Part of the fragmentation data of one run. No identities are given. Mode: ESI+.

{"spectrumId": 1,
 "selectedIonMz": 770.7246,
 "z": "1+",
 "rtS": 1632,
 "ms2": {"469.426": 0.10,"497.470": 1.00,"525.619": 0.05,"551.496": 0.10,"753.536": 0.15}}

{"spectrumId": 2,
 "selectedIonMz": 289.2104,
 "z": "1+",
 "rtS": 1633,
 "ms2": {"133.120": 0.10,"143.181": 0.07,"157.074": 0.05,"161.111": 0.06,"162.073": 0.08,"171.104": 0.15,"175.167": 0.23,"196.765": 0.07,"205.140": 0.48,"211.161": 0.15,"213.269": 0.10,"226.040": 0.12,"229.045": 0.51,"231.258": 0.11,"247.266": 0.30,"253.122": 0.10,"259.283": 0.11,"261.264": 0.52,"271.177": 1.00,"272.208": 0.24}}

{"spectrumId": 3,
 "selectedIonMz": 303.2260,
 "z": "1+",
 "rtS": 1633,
 "ms2": {"85.095": 0.05,"105.083": 0.08,"109.136": 0.10,"123.134": 0.06,"127.051": 0.05,"131.125": 0.12,"147.173": 0.05,"149.127": 0.12,"169.104": 0.14,"173.113": 0.07,"185.061": 0.12,"193.218": 0.14,"205.014": 0.10,"205.968": 0.05,"211.057": 0.11,"227.026": 0.06,"229.172": 0.13,"233.905": 0.05,"242.972": 0.37,"245.280": 0.12,"247.093": 0.12,"248.193": 0.05,"257.281": 0.35,"261.131": 0.20,"275.163": 0.11,"275.951": 0.09,"285.206": 1.00,"286.254": 0.16}}

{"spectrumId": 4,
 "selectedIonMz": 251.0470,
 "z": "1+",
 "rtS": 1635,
 "ms2": {"69.022": 0.10,"105.024": 0.05,"117.100": 0.06,"132.141": 0.61,"133.152": 0.79,"134.106": 0.42,"149.194": 0.18,"165.159": 0.04,"175.213": 0.06,"176.191": 0.06,"177.166": 0.06,"194.194": 0.05,"195.021": 0.05,"205.180": 0.22,"209.236": 0.05,"210.026": 0.05,"215.203": 0.10,"218.984": 0.05,"222.195": 0.04,"223.080": 0.05,"233.151": 1.00,"236.127": 0.07}}

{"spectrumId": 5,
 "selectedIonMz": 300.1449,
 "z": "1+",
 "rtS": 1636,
 "ms2": {"95.070": 0.05,"139.168": 0.25,"140.171": 0.11,"167.048": 0.05,"168.095": 0.06,"170.107": 0.08,"183.125": 0.06,"189.033": 0.04,"199.121": 0.19,"213.232": 0.07,"225.283": 0.08,"240.113": 0.07,"241.163": 0.15,"242.139": 0.04,"246.245": 0.07,"253.304": 0.05,"254.220": 0.21,"255.219": 0.19,"257.224": 0.06,"258.204": 0.19,"265.035": 0.26,"280.293": 0.12,"281.284": 0.24,"282.165": 0.51,"283.140": 1.00}}

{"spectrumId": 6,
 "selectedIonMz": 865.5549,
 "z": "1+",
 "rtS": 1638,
 "ms2": {"223.193": 0.11,"247.181": 0.10,"264.241": 0.05,"269.194": 0.04,"271.239": 0.05,"291.148": 0.08,"318.006": 0.08,"340.049": 0.20,"380.190": 0.06,"403.296": 0.05,"471.057": 0.05,"473.520": 0.84,"491.491": 1.00,"516.327": 0.06,"527.258": 0.05,"559.334": 0.06,"561.741": 0.04,"651.511": 0.05,"658.162": 0.06,"665.455": 0.05,"679.307": 0.06,"680.562": 0.07,"789.750": 0.10,"831.641": 0.05,"846.654": 0.05,"848.546": 0.07}}

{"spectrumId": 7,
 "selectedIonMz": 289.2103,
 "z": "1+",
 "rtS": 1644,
 "ms2": {"88.118": 0.45,"107.103": 0.24,"124.108": 0.05,"135.015": 0.09,"141.188": 0.05,"147.167": 0.23,"149.113": 0.15,"157.190": 0.06,"177.192": 0.20,"197.088": 0.15,"229.283": 0.36,"231.170": 0.18,"243.117": 0.16,"247.084": 0.58,"253.238": 0.07,"254.304": 0.08,"261.119": 0.13,"271.243": 1.00,"272.221": 0.79,"284.082": 0.09}}

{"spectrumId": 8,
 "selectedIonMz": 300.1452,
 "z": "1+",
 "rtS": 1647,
 "ms2": {"72.071": 0.05,"131.155": 0.07,"145.169": 0.05,"178.152": 0.04,"199.141": 0.06,"201.127": 0.05,"217.050": 0.05,"225.251": 0.06,"237.162": 0.07,"240.044": 0.08,"242.116": 0.06,"243.271": 0.09,"258.239": 0.16,"264.206": 0.05,"282.198": 0.71,"283.219": 1.00}}

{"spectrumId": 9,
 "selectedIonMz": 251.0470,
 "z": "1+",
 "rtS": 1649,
 "ms2": {"109.052": 0.09,"113.092": 0.05,"117.085": 0.06,"119.141": 0.25,"133.128": 1.00,"149.097": 0.10,"169.206": 0.05,"175.152": 0.12,"181.198": 0.08,"189.201": 0.04,"191.246": 0.15,"205.193": 0.14,"209.250": 0.11,"219.113": 0.05,"233.201": 0.79,"236.099": 0.10}}

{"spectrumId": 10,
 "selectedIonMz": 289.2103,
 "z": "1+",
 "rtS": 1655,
 "ms2": {"97.136": 0.06,"151.086": 0.12,"157.089": 0.04,"173.204": 0.09,"190.851": 0.13,"201.214": 0.11,"227.280": 0.36,"229.106": 0.39,"233.184": 0.06,"243.247": 0.13,"247.158": 0.12,"251.251": 0.10,"261.242": 0.48,"271.107": 1.00,"272.076": 0.16}}

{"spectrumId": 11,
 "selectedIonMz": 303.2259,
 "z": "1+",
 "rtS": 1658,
 "ms2": {"81.093": 0.22,"143.056": 0.16,"157.169": 0.35,"165.190": 0.06,"172.093": 0.10,"207.197": 0.18,"209.169": 0.16,"219.271": 0.15,"222.180": 0.14,"225.082": 0.07,"233.254": 0.28,"243.066": 0.07,"246.092": 0.06,"247.198": 0.30,"267.191": 0.62,"285.095": 1.00,"286.117": 0.38,"287.123": 0.19}}

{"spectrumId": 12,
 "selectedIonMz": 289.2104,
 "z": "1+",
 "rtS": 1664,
 "ms2": {"88.077": 1.00,"89.038": 0.06,"107.127": 0.06,"125.046": 0.04,"138.991": 0.20,"141.174": 0.06,"155.123": 0.07,"161.172": 0.27,"183.119": 0.07,"189.022": 0.27,"191.097": 0.09,"195.183": 0.20,"207.115": 0.09,"227.264": 0.18,"229.038": 0.07,"230.101": 0.07,"242.300": 0.08,"243.225": 0.12,"245.266": 0.05,"247.171": 0.47,"253.250": 0.18,"254.278": 0.14,"271.240": 0.61}}

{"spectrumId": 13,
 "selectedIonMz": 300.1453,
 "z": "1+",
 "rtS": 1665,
 "ms2": {"103.130": 0.09,"109.113": 0.11,"133.144": 0.07,"137.039": 0.05,"186.957": 0.07,"189.109": 0.04,"192.846": 0.11,"199.042": 0.10,"200.012": 0.17,"229.133": 0.11,"231.193": 0.06,"239.083": 0.04,"240.272": 0.20,"242.100": 0.04,"254.134": 0.10,"258.280": 0.05,"265.322": 0.11,"282.257": 1.00,"283.249": 0.40}}

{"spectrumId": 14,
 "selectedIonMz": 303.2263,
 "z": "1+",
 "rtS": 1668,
 "ms2": {"107.129": 0.25,"143.051": 0.12,"145.148": 0.19,"148.008": 0.13,"156.174": 0.18,"159.160": 0.10,"207.169": 0.27,"219.125": 0.04,"233.256": 0.20,"243.199": 0.09,"246.308": 0.15,"247.171": 0.16,"257.259": 0.07,"258.218": 0.06,"262.031": 0.05,"266.922": 0.11,"267.713": 0.10,"269.699": 0.09,"275.302": 0.12,"285.255": 1.00,"297.294": 0.13}}

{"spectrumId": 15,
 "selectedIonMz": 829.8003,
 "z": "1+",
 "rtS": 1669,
 "ms2": {"523.538": 0.44,"569.894": 0.13,"570.698": 1.00,"571.302": 0.45,"812.752": 0.07}}

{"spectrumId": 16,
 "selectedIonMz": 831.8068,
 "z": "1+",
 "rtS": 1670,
 "ms2": {"523.482": 0.08,"524.484": 0.23,"525.473": 0.21,"570.521": 0.32,"571.582": 0.95,"572.545": 1.00,"814.753": 0.09}}

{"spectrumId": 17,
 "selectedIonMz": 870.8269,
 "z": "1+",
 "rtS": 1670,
 "ms2": {"247.069": 0.16,"265.164": 0.19,"388.360": 0.21,"424.365": 0.14,"440.347": 0.52,"513.605": 0.08,"527.266": 0.56,"564.522": 1.00,"569.783": 0.54,"583.435": 0.41,"626.754": 0.07,"628.652": 0.22,"661.435": 0.33,"680.627": 0.49,"685.767": 0.21,"706.255": 0.16,"851.758": 0.36}}

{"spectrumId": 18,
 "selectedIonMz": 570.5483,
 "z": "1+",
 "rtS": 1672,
 "ms2": {"121.012": 0.06,"123.063": 0.06,"135.115": 0.10,"137.016": 0.04,"149.095": 0.07,"158.139": 0.04,"163.096": 0.04,"207.142": 0.05,"225.151": 0.55,"254.239": 0.26,"271.265": 0.08,"272.242": 1.00,"299.175": 0.13,"328.275": 0.18,"496.473": 0.09,"570.541": 0.26}}

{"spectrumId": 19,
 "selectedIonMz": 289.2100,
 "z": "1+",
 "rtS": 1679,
 "ms2": {"81.107": 0.08,"131.092": 0.06,"136.131": 0.10,"156.162": 0.14,"161.021": 0.13,"171.208": 0.11,"174.842": 0.07,"187.167": 0.10,"205.116": 0.10,"227.167": 0.16,"229.031": 0.30,"233.129": 0.18,"246.997": 0.12,"253.236": 0.04,"271.165": 1.00,"272.074": 0.08}}

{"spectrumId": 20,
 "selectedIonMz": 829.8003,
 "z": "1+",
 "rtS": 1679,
 "ms2": {"95.086": 0.06,"225.222": 0.12,"272.297": 0.09,"523.474": 0.38,"570.549": 1.00}}

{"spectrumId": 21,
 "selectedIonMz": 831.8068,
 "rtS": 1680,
 "ms2": {"225.223": 0.07,"226.226": 0.06,"299.065": 0.04,"355.071": 0.09,"523.471": 0.13,"524.477": 0.31,"525.481": 0.33,"570.550": 0.18,"571.552": 0.82,"572.556": 1.00}}

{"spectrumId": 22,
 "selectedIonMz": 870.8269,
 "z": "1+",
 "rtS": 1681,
 "ms2": {"247.214": 0.21,"255.194": 0.39,"265.162": 0.30,"274.104": 0.26,"312.312": 0.11,"313.303": 0.40,"315.122": 0.14,"419.416": 0.33,"461.530": 0.08,"466.333": 0.21,"499.419": 0.23,"529.404": 0.33,"556.294": 0.11,"561.465": 0.21,"570.251": 0.15,"614.666": 0.17,"616.453": 0.37,"684.664": 0.39,"685.865": 0.39,"729.113": 0.89,"740.844": 0.12,"745.685": 0.16,"769.594": 0.16,"836.523": 0.40,"851.623": 0.29,"853.670": 1.00}}

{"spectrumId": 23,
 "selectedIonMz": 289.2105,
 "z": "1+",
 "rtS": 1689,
 "ms2": {"81.081": 0.15,"107.030": 0.06,"118.997": 0.06,"137.128": 0.06,"173.219": 0.05,"175.001": 0.04,"184.222": 0.07,"189.130": 0.24,"191.150": 0.04,"201.147": 0.38,"219.171": 0.04,"229.142": 0.43,"247.108": 0.10,"253.264": 0.14,"255.273": 0.24,"261.103": 0.04,"271.281": 1.00,"272.181": 0.67}}

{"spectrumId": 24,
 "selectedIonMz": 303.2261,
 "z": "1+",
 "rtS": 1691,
 "ms2": {"114.095": 0.07,"143.128": 0.23,"157.136": 0.08,"159.157": 0.05,"169.018": 0.07,"183.211": 0.20,"185.223": 0.12,"189.140": 0.12,"219.129": 0.17,"221.133": 0.18,"229.222": 0.31,"243.213": 0.33,"245.229": 0.12,"257.167": 0.54,"261.262": 0.05,"267.141": 0.25,"275.224": 0.33,"283.905": 0.07,"285.241": 1.00,"286.082": 0.56}}

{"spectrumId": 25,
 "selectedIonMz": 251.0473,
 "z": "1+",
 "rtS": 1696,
 "ms2": {"88.112": 0.05,"132.125": 0.43,"134.163": 1.00,"135.174": 0.06,"147.140": 0.05,"159.142": 0.08,"173.147": 0.06,"175.125": 0.05,"191.218": 0.12,"205.150": 0.11,"223.269": 0.08,"233.252": 0.62}}

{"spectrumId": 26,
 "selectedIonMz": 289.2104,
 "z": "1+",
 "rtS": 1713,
 "ms2": {"88.066": 0.41,"95.023": 0.05,"163.103": 0.12,"167.116": 0.11,"174.919": 0.10,"199.015": 0.12,"227.244": 0.07,"229.100": 0.64,"231.092": 0.08,"233.125": 0.23,"247.149": 0.20,"248.171": 0.14,"271.156": 1.00,"271.958": 0.34,"279.963": 0.04}}

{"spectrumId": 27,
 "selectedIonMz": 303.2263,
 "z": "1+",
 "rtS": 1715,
 "ms2": {"147.044": 0.09,"156.180": 0.17,"160.088": 0.05,"163.085": 0.17,"171.115": 0.08,"176.152": 0.23,"179.230": 0.09,"187.224": 0.05,"189.114": 0.06,"193.168": 0.06,"203.091": 0.10,"207.184": 0.37,"213.011": 0.06,"220.142": 0.08,"233.191": 0.14,"236.078": 0.05,"243.184": 0.04,"247.252": 0.12,"257.288": 0.51,"259.101": 0.17,"261.235": 0.32,"271.301": 0.08,"275.240": 0.21,"285.261": 1.00,"286.073": 0.38,"293.981": 0.10}}

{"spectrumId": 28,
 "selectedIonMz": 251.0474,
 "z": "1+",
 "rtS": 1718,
 "ms2": {"72.991": 0.08,"118.154": 0.19,"133.169": 1.00,"139.171": 0.09,"149.087": 0.10,"163.056": 0.05,"176.980": 0.05,"190.988": 0.09,"192.141": 0.09,"193.047": 0.06,"215.187": 0.19,"233.279": 0.58,"234.215": 0.14}}

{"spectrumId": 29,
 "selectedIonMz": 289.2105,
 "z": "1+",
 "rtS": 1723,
 "ms2": {"104.962": 0.29,"121.162": 0.05,"147.168": 0.09,"162.991": 0.17,"171.210": 0.09,"175.049": 0.58,"185.177": 0.07,"195.165": 0.10,"196.120": 0.18,"197.247": 0.15,"209.207": 0.12,"211.052": 0.22,"215.074": 0.15,"219.116": 0.55,"228.885": 0.21,"230.211": 0.23,"233.045": 0.04,"233.781": 0.08,"244.233": 0.11,"245.284": 0.08,"247.170": 0.29,"253.201": 0.38,"256.761": 0.44,"271.235": 1.00,"273.198": 0.10}}

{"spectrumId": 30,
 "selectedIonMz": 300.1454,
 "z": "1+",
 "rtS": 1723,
 "ms2": {"102.104": 0.09,"111.081": 0.04,"126.063": 0.10,"136.109": 0.09,"189.172": 0.08,"213.106": 0.07,"223.014": 0.05,"240.165": 0.08,"252.969": 0.05,"258.119": 0.20,"263.952": 0.14,"268.064": 0.06,"282.249": 0.45,"283.146": 1.00}}

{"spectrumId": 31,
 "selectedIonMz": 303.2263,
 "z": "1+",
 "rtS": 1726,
 "ms2": {"102.023": 0.22,"105.095": 0.07,"123.080": 0.07,"131.042": 0.07,"149.172": 0.13,"177.211": 0.07,"179.089": 0.06,"181.088": 0.20,"193.170": 0.07,"197.097": 0.15,"201.176": 0.11,"205.083": 0.06,"216.241": 0.17,"229.072": 0.12,"243.114": 0.06,"244.976": 0.07,"257.104": 0.23,"267.179": 0.15,"275.072": 0.04,"285.256": 1.00,"286.204": 0.41,"287.073": 0.09}}

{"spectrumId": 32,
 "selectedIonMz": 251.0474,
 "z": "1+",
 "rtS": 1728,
 "ms2": {"101.107": 0.05,"119.091": 0.25,"121.043": 0.06,"123.131": 0.18,"132.111": 0.89,"133.156": 0.92,"135.045": 0.11,"137.174": 0.08,"147.179": 0.07,"155.198": 0.04,"167.160": 0.06,"175.107": 0.35,"177.089": 0.05,"178.164": 0.05,"191.185": 0.46,"193.018": 0.08,"195.157": 0.35,"207.203": 0.11,"209.166": 0.07,"232.185": 0.08,"233.182": 1.00,"234.199": 0.20}}

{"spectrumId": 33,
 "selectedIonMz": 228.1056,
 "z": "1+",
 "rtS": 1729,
 "ms2": {"88.004": 0.09,"155.182": 0.07,"168.010": 0.24,"170.077": 0.10,"182.074": 0.06,"185.919": 0.16,"187.004": 0.88,"188.826": 0.05,"193.171": 0.19,"200.086": 0.17,"205.021": 0.05,"210.095": 0.32,"211.047": 1.00}}

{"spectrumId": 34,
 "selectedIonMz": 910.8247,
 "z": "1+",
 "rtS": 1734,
 "ms2": {"311.276": 0.05,"565.572": 1.00,"599.511": 0.07,"603.613": 0.04,"605.573": 0.05,"606.631": 0.04,"609.601": 0.04,"623.527": 0.04,"625.589": 0.25,"626.538": 0.18,"627.567": 0.53,"628.590": 0.26,"637.571": 0.16,"653.606": 0.12,"893.805": 0.41,"910.827": 0.48}}

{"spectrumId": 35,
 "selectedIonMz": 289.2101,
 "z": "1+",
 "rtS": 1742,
 "ms2": {"121.010": 0.07,"147.100": 0.04,"151.040": 0.16,"175.028": 0.06,"176.063": 0.05,"189.206": 0.09,"198.170": 0.05,"207.141": 0.15,"228.876": 0.15,"230.101": 0.21,"231.045": 0.08,"247.220": 0.04,"261.095": 0.27,"271.239": 1.00,"272.276": 0.26}}

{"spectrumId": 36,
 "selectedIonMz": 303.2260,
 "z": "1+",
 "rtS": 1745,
 "ms2": {"81.056": 0.09,"97.010": 0.21,"109.094": 0.04,"117.085": 0.06,"151.151": 0.13,"156.084": 0.22,"169.145": 0.08,"187.162": 0.21,"197.119": 0.06,"199.127": 0.17,"201.178": 0.26,"229.137": 0.16,"241.261": 0.15,"243.248": 0.28,"245.242": 0.13,"246.252": 0.06,"249.276": 0.18,"257.242": 0.42,"261.272": 0.07,"267.279": 0.52,"268.251": 0.08,"271.109": 0.08,"275.336": 0.15,"285.254": 1.00,"286.138": 0.46,"287.058": 0.04}}

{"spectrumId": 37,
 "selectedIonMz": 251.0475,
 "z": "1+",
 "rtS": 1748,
 "ms2": {"99.066": 0.06,"120.102": 0.24,"121.082": 0.11,"132.155": 1.00,"155.023": 0.06,"175.129": 0.11,"186.931": 0.07,"191.110": 0.09,"207.225": 0.11,"208.096": 0.10,"209.141": 0.20,"214.999": 0.13,"233.087": 0.55,"234.055": 0.11}}

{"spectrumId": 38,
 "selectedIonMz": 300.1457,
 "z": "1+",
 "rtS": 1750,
 "ms2": {"111.122": 0.07,"139.180": 0.08,"200.166": 0.06,"217.097": 0.09,"218.216": 0.06,"223.193": 0.04,"225.124": 0.05,"239.304": 0.05,"240.093": 0.21,"242.306": 0.07,"254.283": 0.13,"272.328": 0.07,"282.355": 0.40,"283.185": 1.00}}

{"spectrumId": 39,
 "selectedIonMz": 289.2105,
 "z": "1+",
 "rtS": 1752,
 "ms2": {"75.110": 0.07,"109.106": 0.08,"111.087": 0.07,"121.119": 0.05,"123.158": 0.16,"159.109": 0.05,"171.099": 0.05,"175.074": 0.67,"176.171": 0.04,"187.096": 0.30,"189.053": 0.06,"200.892": 0.05,"203.160": 0.04,"211.190": 0.21,"219.093": 0.14,"229.157": 0.17,"230.071": 0.17,"232.169": 0.05,"233.144": 0.07,"243.294": 0.13,"244.054": 0.14,"247.136": 0.14,"261.270": 0.04,"271.300": 1.00,"272.145": 0.45,"281.065": 0.14}}

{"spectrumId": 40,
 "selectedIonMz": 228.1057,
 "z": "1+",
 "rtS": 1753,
 "ms2": {"127.049": 0.05,"155.101": 0.08,"169.213": 0.10,"172.147": 0.05,"182.155": 0.14,"184.110": 0.17,"185.952": 0.16,"187.058": 1.00,"192.173": 0.05,"193.153": 0.10,"198.186": 0.05,"210.238": 0.67,"211.015": 0.49}}

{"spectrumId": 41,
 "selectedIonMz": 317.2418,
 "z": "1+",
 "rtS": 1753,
 "ms2": {"107.008": 0.25,"127.102": 0.10,"129.048": 0.45,"173.181": 0.05,"181.145": 0.34,"191.151": 0.27,"211.249": 0.15,"229.925": 0.26,"231.020": 0.33,"234.158": 0.07,"243.237": 0.23,"247.090": 0.21,"257.124": 0.72,"271.269": 0.69,"281.206": 0.47,"289.134": 0.19,"300.252": 1.00}}

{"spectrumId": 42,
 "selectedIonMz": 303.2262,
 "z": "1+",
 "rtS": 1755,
 "ms2": {"89.034": 0.25,"105.082": 0.16,"114.084": 0.15,"129.024": 0.12,"131.129": 0.11,"147.160": 0.14,"149.121": 0.37,"156.155": 0.31,"172.006": 0.16,"177.226": 0.11,"179.151": 0.07,"183.166": 0.20,"197.165": 0.09,"201.111": 0.15,"211.208": 0.06,"217.268": 0.09,"223.187": 0.10,"225.227": 0.24,"226.179": 0.20,"233.159": 0.19,"243.199": 0.15,"245.242": 0.21,"257.274": 0.74,"261.265": 0.11,"285.263": 1.00,"285.945": 0.48,"287.055": 0.25,"288.024": 0.11}}

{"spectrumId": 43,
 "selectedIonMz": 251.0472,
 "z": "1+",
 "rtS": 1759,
 "ms2": {"95.018": 0.05,"99.099": 0.21,"104.991": 0.06,"120.122": 0.10,"132.168": 0.72,"133.092": 0.82,"134.131": 0.46,"137.169": 0.07,"139.127": 0.09,"149.066": 0.05,"156.986": 0.04,"169.153": 0.07,"189.167": 0.05,"191.841": 0.11,"195.170": 0.12,"209.255": 0.06,"215.224": 0.05,"223.275": 0.09,"233.092": 1.00,"234.193": 0.23}}

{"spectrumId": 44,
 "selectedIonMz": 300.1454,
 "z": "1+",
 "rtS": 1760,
 "ms2": {"111.087": 0.08,"139.997": 0.05,"153.083": 0.05,"175.050": 0.18,"188.125": 0.11,"194.841": 0.08,"197.057": 0.10,"211.089": 0.14,"240.074": 0.31,"244.259": 0.05,"254.186": 0.12,"256.287": 0.05,"264.117": 0.08,"265.308": 0.12,"282.221": 0.60,"283.238": 1.00}}

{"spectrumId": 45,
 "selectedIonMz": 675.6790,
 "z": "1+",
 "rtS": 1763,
 "ms2": {"184.203": 0.27,"198.127": 0.68,"228.097": 0.36,"268.078": 0.95,"306.278": 0.87,"307.146": 0.84,"339.276": 0.51,"383.365": 0.54,"385.328": 0.51,"417.279": 0.30,"522.997": 0.97,"556.571": 1.00,"559.596": 0.23,"608.609": 0.87,"617.052": 0.45,"639.623": 0.35,"658.420": 0.25}}

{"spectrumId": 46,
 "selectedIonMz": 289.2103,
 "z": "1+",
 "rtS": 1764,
 "ms2": {"81.046": 0.06,"106.114": 0.06,"107.110": 0.14,"149.075": 0.09,"157.043": 0.12,"172.135": 0.04,"174.978": 0.16,"190.154": 0.15,"205.168": 0.04,"218.251": 0.15,"219.071": 0.06,"227.250": 0.13,"229.030": 0.22,"230.205": 0.05,"231.117": 0.10,"244.282": 0.13,"245.297": 0.06,"260.299": 0.10,"262.096": 0.08,"271.225": 1.00}}

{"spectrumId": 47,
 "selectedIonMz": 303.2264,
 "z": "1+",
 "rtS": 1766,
 "ms2": {"83.086": 0.15,"88.085": 0.15,"99.112": 0.05,"125.055": 0.04,"147.136": 0.17,"167.109": 0.10,"190.108": 0.06,"191.108": 0.13,"197.146": 0.10,"198.993": 0.06,"201.158": 0.15,"204.104": 0.04,"212.173": 0.08,"225.096": 0.06,"242.109": 0.08,"243.174": 0.38,"247.118": 0.12,"257.029": 0.25,"275.269": 0.30,"285.273": 1.00,"286.311": 0.27}}

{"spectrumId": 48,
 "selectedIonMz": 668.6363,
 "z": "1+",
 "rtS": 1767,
 "ms2": {"229.200": 0.34,"346.341": 1.00,"391.290": 0.52,"406.146": 0.87,"650.903": 0.92,"653.437": 0.27}}

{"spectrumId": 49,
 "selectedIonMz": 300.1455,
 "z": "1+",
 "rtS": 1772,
 "ms2": {"109.133": 0.06,"123.157": 0.08,"128.125": 0.11,"135.167": 0.06,"143.088": 0.07,"189.001": 0.07,"197.015": 0.07,"198.124": 0.04,"199.132": 0.07,"200.014": 0.05,"202.147": 0.08,"234.172": 0.12,"236.995": 0.07,"239.083": 0.09,"240.228": 0.16,"243.081": 0.09,"254.229": 0.24,"257.172": 0.11,"258.195": 0.14,"264.286": 0.19,"265.190": 0.08,"268.178": 0.07,"272.191": 0.05,"282.178": 0.62,"283.193": 1.00,"286.251": 0.07}}

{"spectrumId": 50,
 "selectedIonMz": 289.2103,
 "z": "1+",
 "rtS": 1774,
 "ms2": {"89.040": 0.19,"135.157": 0.18,"138.147": 0.91,"149.093": 0.19,"151.152": 0.22,"159.013": 0.06,"161.158": 0.20,"171.197": 0.34,"174.979": 0.18,"176.209": 0.22,"177.123": 0.40,"203.139": 0.22,"229.289": 0.84,"242.867": 0.27,"243.980": 0.30,"245.199": 0.55,"247.160": 0.18,"253.184": 0.41,"261.236": 0.98,"271.178": 1.00,"272.217": 0.83}}

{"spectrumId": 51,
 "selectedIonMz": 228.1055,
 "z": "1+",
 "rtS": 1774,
 "ms2": {"103.074": 0.05,"109.088": 0.06,"116.072": 0.06,"123.145": 0.07,"168.027": 0.25,"175.221": 0.04,"182.061": 0.22,"186.972": 1.00,"191.056": 0.06,"193.237": 0.31,"210.267": 0.40,"211.091": 0.48}}

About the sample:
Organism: Homo sapiens
MS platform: LTQ Orbitrap Velos
Run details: material: cells; strain: HEK293T-ACE2; treatment: mock infection
Project: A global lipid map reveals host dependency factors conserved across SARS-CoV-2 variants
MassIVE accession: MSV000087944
